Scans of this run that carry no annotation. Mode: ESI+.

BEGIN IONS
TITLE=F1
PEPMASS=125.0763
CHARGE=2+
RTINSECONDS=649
78.0679 100
60.0574 65
107.0659 25
125.0769 10
89.0553 4
END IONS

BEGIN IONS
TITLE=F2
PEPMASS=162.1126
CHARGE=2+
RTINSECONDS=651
162.1126 100
116.1073 28
85.0655 24
67.0550 10
126.0915 7
101.0602 6
98.0608 5
55.0551 5
98.0969 4
87.0448 4
57.0706 3
62.0608 3
144.1020 2
144.0656 2
70.0660 2
83.0500 1
72.5364 1
116.0710 1
END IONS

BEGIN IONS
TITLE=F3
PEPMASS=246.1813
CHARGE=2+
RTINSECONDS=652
84.0815 100
246.1814 55
129.1025 21
229.1548 20
147.1129 13
56.0503 6
101.1078 4
END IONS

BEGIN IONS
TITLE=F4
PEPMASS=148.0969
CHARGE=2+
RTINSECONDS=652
148.0969 100
130.0864 27
70.0660 27
112.0761 27
82.0658 20
94.0658 13
71.0499 9
69.0342 5
84.0814 3
83.0497 3
102.0919 3
88.0400 1
74.0607 1
56.0504 1
58.0660 1
55.0552 1
68.0503 1
78.3308 1
END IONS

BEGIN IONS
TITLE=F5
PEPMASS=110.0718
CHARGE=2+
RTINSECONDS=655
110.0716 100
83.0611 43
93.0454 34
56.0504 9
81.0455 2
82.0532 2
86.3660 2
72.4245 2
75.6424 2
75.5850 2
75.6701 2
78.9672 1
69.5002 1
78.9061 1
90.3720 1
69.6091 1
86.2335 1
END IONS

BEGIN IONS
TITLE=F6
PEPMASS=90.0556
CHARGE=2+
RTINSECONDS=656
72.0815 100
90.0556 42
73.0849 28
74.9155 12
85.5276 10
78.2864 9
64.4163 9
77.9443 9
85.5634 9
74.9894 9
78.1790 9
93.9041 9
81.7812 8
81.7730 8
81.8015 8
94.0988 7
86.3654 7
103.5344 7
END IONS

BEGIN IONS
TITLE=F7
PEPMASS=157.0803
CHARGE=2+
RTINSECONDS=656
111.0753 100
157.0807 47
110.0716 25
84.0643 13
94.0485 10
83.0611 9
96.0642 8
83.0563 3
END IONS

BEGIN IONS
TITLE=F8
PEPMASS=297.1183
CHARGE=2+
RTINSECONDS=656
180.0767 100
134.0713 57
297.1191 46
107.0609 6
279.1819 4
END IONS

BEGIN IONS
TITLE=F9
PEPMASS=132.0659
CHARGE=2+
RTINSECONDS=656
86.0606 100
132.0656 55
86.0970 55
68.0503 38
69.0705 29
114.0916 18
90.0555 17
115.0757 14
115.0506 9
87.0557 5
58.0659 3
97.0655 3
END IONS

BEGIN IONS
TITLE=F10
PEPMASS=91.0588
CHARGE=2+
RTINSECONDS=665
91.0588 100
72.4213 23
86.1888 20
82.4011 19
69.5010 19
72.4261 18
78.8592 18
66.7453 17
75.5349 16
75.5491 16
75.5399 15
72.3777 15
78.8534 14
69.4966 14
86.3635 14
78.8690 13
78.8742 13
72.3925 13
END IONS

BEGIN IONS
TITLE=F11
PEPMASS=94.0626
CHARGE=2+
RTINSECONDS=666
94.0631 100
78.3187 41
85.6008 39
81.8379 37
85.5658 35
78.2738 33
75.0210 32
81.7589 32
78.3246 30
78.3610 30
77.9452 29
75.1022 29
98.5872 27
108.9587 27
85.6069 27
81.9016 26
89.5600 26
74.9792 26
END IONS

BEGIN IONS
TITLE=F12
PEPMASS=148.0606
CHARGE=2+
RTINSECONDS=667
88.0399 100
70.0659 21
112.0760 21
130.0864 18
148.0605 13
82.0659 11
94.0654 9
70.0295 6
74.0066 3
END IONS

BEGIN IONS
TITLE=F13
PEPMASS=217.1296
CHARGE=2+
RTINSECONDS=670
217.1297 100
70.0659 31
158.0809 19
200.1030 16
157.0971 9
115.0869 5
175.1202 5
71.0499 5
113.0713 4
116.0710 4
112.0873 4
72.0815 3
74.0245 3
60.0564 2
199.1196 2
88.0764 1
114.0916 1
60.0453 1
END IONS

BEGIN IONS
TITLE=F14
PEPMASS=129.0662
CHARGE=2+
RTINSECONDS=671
83.0610 100
129.0660 43
56.0503 6
END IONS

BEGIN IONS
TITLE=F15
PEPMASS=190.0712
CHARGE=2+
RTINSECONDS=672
130.0500 100
84.0451 50
148.0605 24
172.0604 20
102.0557 11
126.0553 11
154.0499 9
144.0656 8
101.0238 7
173.0923 6
144.1021 6
90.0556 4
172.0965 4
55.0187 4
190.0710 4
149.0235 3
END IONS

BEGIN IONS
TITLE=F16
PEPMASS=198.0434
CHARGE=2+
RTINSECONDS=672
152.0376 100
198.0432 20
70.0659 16
108.0121 4
END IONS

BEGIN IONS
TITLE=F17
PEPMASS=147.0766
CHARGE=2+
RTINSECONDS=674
84.0451 100
130.0500 98
123.9649 10
147.0757 10
101.0712 8
56.0504 7
88.0398 6
END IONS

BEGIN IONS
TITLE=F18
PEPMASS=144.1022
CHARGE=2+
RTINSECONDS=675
144.1021 100
126.0916 21
82.0658 10
98.0607 10
108.0814 9
81.0706 6
80.0502 6
97.0657 5
109.0653 4
98.0718 4
79.0550 3
56.0504 1
68.0501 1
84.8713 1
77.6478 1
83.0498 1
91.0547 1
88.7736 1
END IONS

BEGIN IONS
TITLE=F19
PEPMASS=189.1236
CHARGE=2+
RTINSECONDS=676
84.0815 100
129.1024 59
189.1234 58
130.0864 18
147.1128 13
88.0399 11
172.0969 11
126.0914 9
148.0604 9
171.1128 7
56.0504 5
153.1028 4
148.0043 4
67.0551 3
END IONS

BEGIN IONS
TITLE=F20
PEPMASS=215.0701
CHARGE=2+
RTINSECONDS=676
90.0556 100
126.0222 14
END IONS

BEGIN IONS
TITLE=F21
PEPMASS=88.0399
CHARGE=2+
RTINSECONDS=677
88.0400 100
70.0658 18
70.0295 17
77.9507 5
58.9404 5
107.8859 5
69.2319 4
64.4209 4
78.4560 4
57.3718 4
109.2386 4
82.0664 4
78.5561 4
82.0851 4
END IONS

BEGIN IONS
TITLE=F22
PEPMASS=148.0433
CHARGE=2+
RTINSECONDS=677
88.0399 100
70.0295 8
74.0066 4
148.0430 4
END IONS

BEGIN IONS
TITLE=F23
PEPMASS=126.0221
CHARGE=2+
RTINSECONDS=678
126.0221 100
108.0117 44
108.9957 2
END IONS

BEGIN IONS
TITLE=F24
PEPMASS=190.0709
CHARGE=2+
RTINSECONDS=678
130.0500 100
84.0451 53
148.0605 23
102.0554 13
172.0603 7
144.0655 6
END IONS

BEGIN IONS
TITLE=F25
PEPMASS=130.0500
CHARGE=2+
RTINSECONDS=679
84.0451 100
130.0500 31
56.0503 6
84.0814 5
85.0290 3
END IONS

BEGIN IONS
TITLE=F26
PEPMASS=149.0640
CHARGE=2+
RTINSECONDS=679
89.0432 100
88.0399 73
149.0644 28
78.6536 5
107.8849 5
132.0542 5
78.6080 5
85.9427 4
84.0454 4
82.1927 3
75.1676 3
54.1289 3
75.2174 3
132.4297 3
154.4687 3
71.0329 3
85.8601 3
85.9624 3
END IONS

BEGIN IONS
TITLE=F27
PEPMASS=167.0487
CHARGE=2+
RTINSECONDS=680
126.0222 100
108.0118 11
END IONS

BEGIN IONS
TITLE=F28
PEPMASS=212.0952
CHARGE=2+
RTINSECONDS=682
212.0952 100
58.0660 5
72.0815 4
90.0919 3
123.0112 3
140.0341 2
112.0398 2
88.0763 2
168.0688 1
59.0500 1
70.0659 1
END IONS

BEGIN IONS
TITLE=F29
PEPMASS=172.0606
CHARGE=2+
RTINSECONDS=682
130.0500 100
84.0451 66
102.0554 17
172.0601 8
126.0551 6
131.0536 5
144.0655 4
56.0504 4
END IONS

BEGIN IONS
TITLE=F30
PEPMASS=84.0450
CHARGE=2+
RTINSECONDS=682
84.0450 100
56.0503 40
96.2265 2
97.5795 2
77.5387 1
92.8730 1
77.4527 1
77.4890 1
77.5771 1
88.7873 1
81.0048 1
END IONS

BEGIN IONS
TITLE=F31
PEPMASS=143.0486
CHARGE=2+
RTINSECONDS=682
126.0222 100
81.0239 6
108.0120 6
80.9858 6
121.7833 6
74.2401 5
84.7090 5
74.2732 5
54.1250 5
84.7024 5
102.5169 5
81.0098 5
107.8424 5
88.7155 5
77.5249 5
92.9833 5
77.5028 5
77.5536 4
END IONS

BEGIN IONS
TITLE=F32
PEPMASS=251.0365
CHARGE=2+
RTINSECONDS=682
126.0221 100
108.0117 5
END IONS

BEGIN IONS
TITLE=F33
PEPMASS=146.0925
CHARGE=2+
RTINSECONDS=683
146.0925 100
87.0447 41
86.0607 31
104.0710 12
60.0565 10
128.0821 9
69.0342 4
111.0556 4
129.0662 3
128.0709 3
81.0340 2
82.0657 2
60.0816 2
111.0445 1
83.0497 1
END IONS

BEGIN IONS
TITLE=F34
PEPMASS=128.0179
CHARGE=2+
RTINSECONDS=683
128.0177 100
110.0076 48
82.0659 5
107.8824 1
END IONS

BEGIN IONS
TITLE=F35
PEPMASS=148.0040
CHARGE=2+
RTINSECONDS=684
88.0400 100
84.0450 13
131.0536 13
85.0483 12
70.0295 8
130.0866 7
74.0067 5
71.0499 5
113.0601 5
89.0241 4
112.0758 4
130.0498 4
120.0117 3
86.0609 3
END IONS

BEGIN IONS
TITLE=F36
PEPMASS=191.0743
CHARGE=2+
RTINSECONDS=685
131.0537 100
85.0483 48
130.0501 43
84.0451 40
84.0815 24
149.0644 24
103.0591 12
129.1021 10
102.0555 10
148.0609 9
173.0641 9
85.0849 8
131.1080 7
145.0696 6
174.0971 6
56.0506 6
END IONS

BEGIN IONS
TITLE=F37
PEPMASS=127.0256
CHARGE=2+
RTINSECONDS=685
127.0265 100
109.0163 35
58.0660 9
84.0816 2
109.9998 2
121.7929 2
77.7136 2
81.1379 2
77.9470 2
107.8897 2
77.5479 1
120.1268 1
84.7803 1
102.6914 1
81.0271 1
77.7765 1
64.4189 1
84.9159 1
END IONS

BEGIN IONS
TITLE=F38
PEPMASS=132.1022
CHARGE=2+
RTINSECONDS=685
132.1021 100
86.0971 64
96.0814 36
114.0917 31
72.0450 15
84.0451 13
86.0610 10
69.0705 9
94.0661 5
79.0551 4
86.0494 4
78.3108 3
75.0751 3
75.0116 3
68.0505 3
70.0658 3
94.0062 3
71.0498 3
END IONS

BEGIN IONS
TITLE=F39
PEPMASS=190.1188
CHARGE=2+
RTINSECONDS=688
130.0501 100
84.0451 58
84.0815 27
148.0606 23
85.0848 22
173.0917 18
102.0555 14
130.1063 14
127.0868 9
56.0504 7
144.0655 6
172.0606 6
131.0899 5
129.1024 5
148.1165 4
END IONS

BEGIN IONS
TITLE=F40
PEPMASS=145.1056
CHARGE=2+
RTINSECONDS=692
145.1056 100
127.0952 15
109.0843 8
83.0692 7
98.0685 4
81.0536 4
110.0686 4
82.0740 4
82.0658 2
80.0503 2
86.0972 2
80.0585 1
77.9452 1
92.0581 1
70.6969 1
81.5250 1
81.6431 1
96.2264 1
END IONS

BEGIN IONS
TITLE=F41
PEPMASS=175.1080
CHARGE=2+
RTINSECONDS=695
84.0451 100
157.0610 98
115.0870 54
129.0661 47
130.0501 45
70.0660 41
83.0611 40
56.0504 33
111.0557 29
158.0813 23
68.0503 15
175.1074 14
157.0971 13
116.0710 12
102.0554 8
139.0867 6
139.0506 6
85.0291 5
END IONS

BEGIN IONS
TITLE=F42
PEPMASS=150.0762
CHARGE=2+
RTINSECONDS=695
104.0711 100
86.0607 82
150.0762 69
132.0657 34
84.0451 29
56.0504 23
132.0545 12
102.0552 12
58.0296 9
114.0553 8
68.0502 6
133.0319 3
END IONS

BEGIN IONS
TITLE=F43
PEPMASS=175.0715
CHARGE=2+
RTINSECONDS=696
175.0715 100
157.0609 44
84.0451 40
115.0869 30
130.0501 22
129.0660 22
70.0659 19
83.0611 17
158.0814 14
56.0504 13
111.0557 11
157.0968 7
68.0503 6
116.0708 6
102.0554 4
139.0503 3
139.0868 3
112.0761 2
END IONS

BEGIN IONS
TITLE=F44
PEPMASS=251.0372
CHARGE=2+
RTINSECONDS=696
126.0222 100
108.0118 4
END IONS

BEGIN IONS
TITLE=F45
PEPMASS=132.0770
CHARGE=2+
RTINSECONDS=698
96.0814 100
114.0917 53
132.0772 52
79.0549 23
86.0971 21
72.0564 21
90.0555 17
94.0658 16
81.0580 15
68.0503 10
114.0665 9
69.0708 8
115.0505 7
72.0453 6
60.0564 6
55.0551 5
84.0450 4
END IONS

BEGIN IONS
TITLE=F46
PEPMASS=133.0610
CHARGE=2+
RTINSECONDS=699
74.0244 100
87.0559 57
97.0847 38
133.0620 21
115.0952 20
88.0401 14
116.0349 11
95.0693 5
86.3781 4
107.8795 4
96.2293 4
121.7902 4
87.1004 4
82.0614 4
99.4788 4
146.4310 4
86.3708 4
80.0580 3
END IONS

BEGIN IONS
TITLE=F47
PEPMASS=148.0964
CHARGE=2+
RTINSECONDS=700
84.0451 100
130.0501 37
102.0555 33
56.0504 8
148.0967 5
END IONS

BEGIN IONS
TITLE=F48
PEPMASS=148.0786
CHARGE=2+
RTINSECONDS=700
84.0451 100
130.0500 30
102.0554 29
56.0504 9
END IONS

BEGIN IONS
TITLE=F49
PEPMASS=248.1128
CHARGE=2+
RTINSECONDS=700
248.1131 100
184.0971 26
202.1074 21
138.0913 11
101.0602 11
55.0551 11
84.0451 9
166.0864 9
148.0605 8
212.0921 6
100.0761 5
110.0968 5
130.0504 3
230.0487 2
70.0659 2
83.0498 2
102.0554 2
68.0503 2
END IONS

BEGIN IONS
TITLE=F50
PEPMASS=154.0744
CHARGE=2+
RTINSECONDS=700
89.0555 100
136.0638 35
107.0658 31
154.0743 14
60.0575 11
113.0003 3
END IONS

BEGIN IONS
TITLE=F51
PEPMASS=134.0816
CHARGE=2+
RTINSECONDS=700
98.0606 100
116.0708 61
134.0813 61
71.0499 40
99.0446 19
55.0188 18
70.0660 15
56.0504 13
85.6164 6
153.8137 6
69.0342 6
74.0244 6
131.8731 5
96.2178 5
75.0147 5
78.3663 5
94.0740 5
78.4420 5
END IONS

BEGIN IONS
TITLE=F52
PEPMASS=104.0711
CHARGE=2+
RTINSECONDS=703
87.0447 100
86.0607 29
69.0343 28
104.0713 10
58.0660 4
END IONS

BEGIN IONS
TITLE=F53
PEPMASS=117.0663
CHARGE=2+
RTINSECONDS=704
99.0558 100
117.0661 62
71.0612 25
82.0294 15
100.0399 14
72.0451 10
54.0349 5
END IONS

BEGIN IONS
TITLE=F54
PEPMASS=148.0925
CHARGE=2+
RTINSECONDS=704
84.0451 100
130.0501 36
102.0555 35
56.0504 8
END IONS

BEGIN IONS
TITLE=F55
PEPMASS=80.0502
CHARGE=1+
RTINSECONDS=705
80.0502 100
53.0395 2
END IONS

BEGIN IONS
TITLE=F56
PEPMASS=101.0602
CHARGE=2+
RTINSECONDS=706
55.0551 100
101.0602 45
59.0500 31
83.0498 20
84.0451 3
57.0537 3
END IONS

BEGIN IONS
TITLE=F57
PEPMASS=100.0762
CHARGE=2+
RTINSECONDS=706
56.0504 100
100.0762 48
72.0815 12
57.0343 6
82.0659 5
55.0551 3
END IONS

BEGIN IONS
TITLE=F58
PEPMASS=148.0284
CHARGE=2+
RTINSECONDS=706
84.0451 100
130.0501 33
102.0555 31
56.0504 9
END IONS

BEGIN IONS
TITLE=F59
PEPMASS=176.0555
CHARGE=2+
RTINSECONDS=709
134.0449 100
88.0399 69
74.0244 28
116.0345 25
158.0449 21
130.0500 16
130.0976 14
71.0499 11
116.0905 11
70.0295 10
70.0659 7
115.0871 5
71.0691 4
159.0764 4
60.0565 3
END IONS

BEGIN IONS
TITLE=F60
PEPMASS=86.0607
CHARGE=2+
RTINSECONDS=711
69.0343 100
86.0607 56
68.0503 7
END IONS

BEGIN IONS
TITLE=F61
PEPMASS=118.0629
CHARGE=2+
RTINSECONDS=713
101.0602 100
55.0551 51
56.0503 36
100.0762 36
83.0498 19
59.0500 12
82.0656 4
72.0816 3
END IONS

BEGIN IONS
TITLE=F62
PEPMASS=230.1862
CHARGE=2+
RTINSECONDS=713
230.1865 100
100.0762 53
213.1600 5
114.0916 4
72.0451 4
72.0817 2
58.0660 2
END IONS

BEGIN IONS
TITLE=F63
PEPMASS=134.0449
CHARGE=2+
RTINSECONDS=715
74.0244 100
88.0399 70
98.0606 11
116.0346 11
134.0448 9
116.0709 5
70.0296 4
71.0501 3
END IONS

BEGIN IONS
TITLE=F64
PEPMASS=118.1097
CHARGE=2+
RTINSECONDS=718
101.0602 100
55.0551 50
56.0503 37
100.0761 33
83.0498 18
59.0500 13
72.0816 4
82.0657 4
END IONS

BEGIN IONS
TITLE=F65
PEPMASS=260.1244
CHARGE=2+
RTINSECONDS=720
260.1241 100
214.1187 24
110.0717 17
83.0611 10
95.0609 8
93.0453 6
199.1079 4
82.0532 3
216.1350 2
56.0504 2
81.0456 1
68.0504 1
111.0556 1
END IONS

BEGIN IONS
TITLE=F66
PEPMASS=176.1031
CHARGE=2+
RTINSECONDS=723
159.0764 100
70.0659 66
113.0713 27
134.0449 10
115.0867 10
176.1047 9
88.0399 5
116.0709 5
114.0555 5
74.0244 3
END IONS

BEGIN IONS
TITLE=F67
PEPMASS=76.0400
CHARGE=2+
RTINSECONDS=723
76.0400 100
77.5494 5
58.0660 5
80.9515 5
84.7592 5
81.0618 5
81.0371 4
84.6732 4
80.9230 4
84.6534 4
77.5554 4
77.5729 4
58.9410 4
58.9380 3
84.7734 3
88.6577 3
74.2119 3
88.6523 3
END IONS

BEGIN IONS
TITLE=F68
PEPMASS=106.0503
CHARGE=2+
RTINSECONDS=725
60.0452 100
88.0400 16
106.0503 7
END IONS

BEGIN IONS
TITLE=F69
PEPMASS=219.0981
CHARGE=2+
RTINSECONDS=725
148.0604 100
201.0872 94
84.0451 80
90.0556 61
219.0976 28
155.0815 23
130.0500 12
102.0555 10
56.0503 9
183.0759 5
78.6109 4
184.0606 4
178.0090 4
72.1394 4
75.2393 4
78.5479 4
138.5649 4
82.0798 4
END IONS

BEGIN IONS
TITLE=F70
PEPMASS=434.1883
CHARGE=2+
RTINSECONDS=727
434.1888 100
72.0816 8
169.0970 6
127.0866 6
323.1566 5
84.0815 4
70.0659 3
201.0695 3
416.1811 3
99.0560 3
74.0066 3
392.1772 2
107.9940 2
300.3182 2
58.0661 2
112.1126 2
112.0396 2
374.1690 2
END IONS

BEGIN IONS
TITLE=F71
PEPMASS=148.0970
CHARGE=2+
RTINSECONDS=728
84.0451 100
130.0500 31
102.0554 28
148.0969 19
56.0504 10
85.0654 9
130.0863 7
86.0607 4
END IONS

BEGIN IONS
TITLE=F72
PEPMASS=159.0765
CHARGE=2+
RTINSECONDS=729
70.0659 100
113.0713 62
159.0764 32
142.1227 18
114.0552 13
115.0869 7
116.0710 3
END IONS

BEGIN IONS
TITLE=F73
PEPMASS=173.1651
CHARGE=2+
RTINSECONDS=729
156.1384 100
173.1649 55
72.0815 43
57.0707 13
85.0653 6
END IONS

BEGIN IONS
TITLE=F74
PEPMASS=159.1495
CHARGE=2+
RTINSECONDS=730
70.0659 100
113.0713 64
142.1227 15
114.0553 13
115.0869 8
116.0708 4
END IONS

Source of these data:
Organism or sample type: Homo sapiens
Instrument: Thermo Q Exactive HF hybrid Orbitrap
Study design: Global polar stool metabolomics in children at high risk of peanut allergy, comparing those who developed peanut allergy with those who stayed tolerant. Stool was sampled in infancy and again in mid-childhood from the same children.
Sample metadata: time: infancy; clinical group: not peanut allergic (tolerant); material: feces; chromatography: HILIC; SeQuant ZIC-pHILIC (150 x 2.1 mm,5um); allergic infant: Tolerant infant
Title: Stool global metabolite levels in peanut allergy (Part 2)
